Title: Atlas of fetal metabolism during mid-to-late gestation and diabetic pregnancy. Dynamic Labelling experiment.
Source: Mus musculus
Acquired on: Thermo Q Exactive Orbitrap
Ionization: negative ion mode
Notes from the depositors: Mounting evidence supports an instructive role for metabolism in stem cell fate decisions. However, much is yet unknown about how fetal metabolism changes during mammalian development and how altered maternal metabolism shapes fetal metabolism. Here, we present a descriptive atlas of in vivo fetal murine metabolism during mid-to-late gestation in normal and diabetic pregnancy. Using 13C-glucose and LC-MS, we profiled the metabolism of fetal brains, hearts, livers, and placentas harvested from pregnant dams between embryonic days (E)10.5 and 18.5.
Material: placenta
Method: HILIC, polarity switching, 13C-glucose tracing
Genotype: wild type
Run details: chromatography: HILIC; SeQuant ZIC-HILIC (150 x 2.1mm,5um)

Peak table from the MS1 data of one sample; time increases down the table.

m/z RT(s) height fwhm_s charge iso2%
482.9590 624 1.1e6 17 1 4
194.9044 624 7.4e5 24 - -
78.9575 624 3.1e5 54 - -
402.9931 624 2.4e5 17 1 -
129.0177 635 7.8e5 23 1 6
535.0815 635 7.1e5 13 2 -
87.0072 635 5.8e5 10 1 -
356.3854 635 2.8e5 13 3 -
85.0280 635 2.2e5 30 - -
191.0181 638 3.2e7 17 1 12
111.0072 638 6.1e6 17 1 9
94.9791 638 2.4e6 82 - -
173.0076 638 9.0e5 20 1 10
294.9920 638 5.5e5 17 1 13
234.9821 638 3.9e5 17 1 11
213.0002 638 3.4e5 17 1 10
405.0266 638 2.2e5 13 - -
481.9748 641 3.3e5 17 1 -
191.0088 641 2.1e5 17 - -
338.9871 648 8.3e5 17 1 8
740.1843 648 2.9e5 17 1 13
116.9270 682 2.6e6 48 - -
194.9044 682 2.4e6 48 - -
195.9044 682 3.8e5 44 1 3
272.8821 682 3.7e5 44 - -
579.0243 682 3.4e5 18 1 9
117.9271 682 2.7e5 44 - -
521.9808 685 5.5e5 14 1 4
94.9791 699 2.3e6 14 - -
94.9791 713 2.4e6 24 - -
116.9270 713 2.2e6 68 - -
195.9043 713 3.0e5 68 - -
117.9271 713 2.3e5 61 1 -
228.9305 716 4.2e5 133 - -
162.9587 716 3.1e5 366 - -
94.9791 730 2.4e6 20 - -
323.1445 730 4.8e5 27 1 -
159.1123 737 3.2e5 17 1 -
320.0609 761 1.6e6 13 1 3
302.0504 761 1.5e6 13 1 2
342.0426 761 5.4e5 13 1 -
240.0500 761 4.7e5 13 1 -
216.0499 761 2.8e5 13 - -
364.0246 761 2.8e5 13 1 -
145.0966 777 8.6e6 20 1 -
313.1844 777 1.5e6 23 1 1
185.0892 777 3.1e5 30 1 6
319.0619 777 2.4e5 20 - -
291.0538 777 2.2e5 23 1 -
94.9791 781 2.6e6 40 - -
172.9564 811 9.4e5 416 - -
154.9458 811 7.0e5 419 - -
173.1028 814 4.0e6 23 1 -
131.0810 814 1.6e6 23 1 -
195.0848 814 5.5e5 23 1 -
178.0582 814 3.5e5 23 1 -
235.0774 814 2.3e5 23 1 -
94.9791 817 2.7e6 53 - -
188.9378 834 2.3e5 369 - -
94.9791 837 2.6e6 30 - -
187.1185 870 1.0e6 23 1 -
94.9791 877 2.5e6 30 - -
94.9914 883 5.7e5 113 - -
94.9791 914 2.6e6 50 - -
94.9914 920 7.0e5 37 - -
94.9791 944 2.5e6 10 - -
94.9791 977 2.5e6 57 - -
94.9791 1027 2.6e6 16 - -
94.9791 1044 2.6e6 43 - -
94.9914 1057 1.3e6 137 - -
94.9791 1080 2.5e6 66 - -
94.9914 1090 1.5e6 36 - -
94.9914 1156 1.6e6 13 - -
94.9915 1179 1.6e6 23 - -
94.9791 1205 2.5e6 124 - -
94.9914 1205 1.7e6 26 - -
328.9235 1205 4.1e5 388 1 10
406.9003 1205 3.5e5 137 1 13
254.9178 1211 2.4e5 465 - -
250.9464 1231 3.7e5 388 - -
314.8845 1231 2.2e5 459 - -
154.9582 1234 5.9e5 405 - -
172.9687 1237 3.4e5 398 - -
120.9707 1241 3.7e5 434 - -
94.9914 1250 1.7e6 46 - -
94.9791 1260 2.5e6 23 - -
94.9915 1260 1.8e6 23 - -
94.9791 1280 2.5e6 33 - -
94.9791 1313 2.5e6 13 - -
122.0343 1372 3.2e5 164 1 -
148.0500 1372 3.0e5 193 - -
98.0232 1372 3.0e5 167 - -
134.0343 1372 2.8e5 193 1 7
125.0340 1372 2.1e5 157 - -
100.9841 1375 2.2e6 283 - -
106.0395 1375 1.3e6 281 1 2
109.0391 1375 1.1e6 203 - -
83.0235 1375 7.4e5 167 - -
718.7573 1375 3.2e5 16 - -
132.0551 1375 2.9e5 294 - -
136.0500 1375 2.6e5 196 - -
91.0286 1375 2.5e5 219 - -
665.7754 1375 2.2e5 16 - -
94.9791 1378 8.4e6 23 - -
76.9685 1378 1.8e6 13 - -
311.1672 1378 1.7e6 10 1 -
96.9867 1378 4.1e5 43 - -
170.9952 1378 3.3e5 16 - -
297.1515 1378 3.1e5 16 - -
283.2629 1381 5.9e6 13 1 -
255.2317 1381 3.6e6 13 1 -
325.1827 1381 1.7e6 13 1 -
235.1199 1381 1.3e6 13 1 -
95.9786 1381 9.0e5 13 - -
172.9563 1381 8.7e5 13 - -
339.1981 1381 6.6e5 13 - -
134.9714 1381 6.4e5 13 - -
96.9758 1381 6.3e5 13 - -
154.9457 1381 5.5e5 13 - -
154.9581 1381 5.0e5 13 - -
206.0453 1381 3.9e5 26 1 -
136.9413 1381 3.6e5 13 - -
312.0097 1381 3.1e5 26 - -
172.9687 1381 2.9e5 13 - -
250.9463 1381 2.8e5 16 - -
281.2473 1381 2.5e5 10 - -
254.9178 1381 2.4e5 16 - -
194.9507 1381 2.3e5 16 - -
135.9434 1385 2.3e6 16 1 37
205.1583 1388 4.1e5 13 - -
336.3256 1388 3.7e5 10 1 -
94.9791 1443 2.0e6 38 - -
101.0592 1447 5.1e5 28 - -
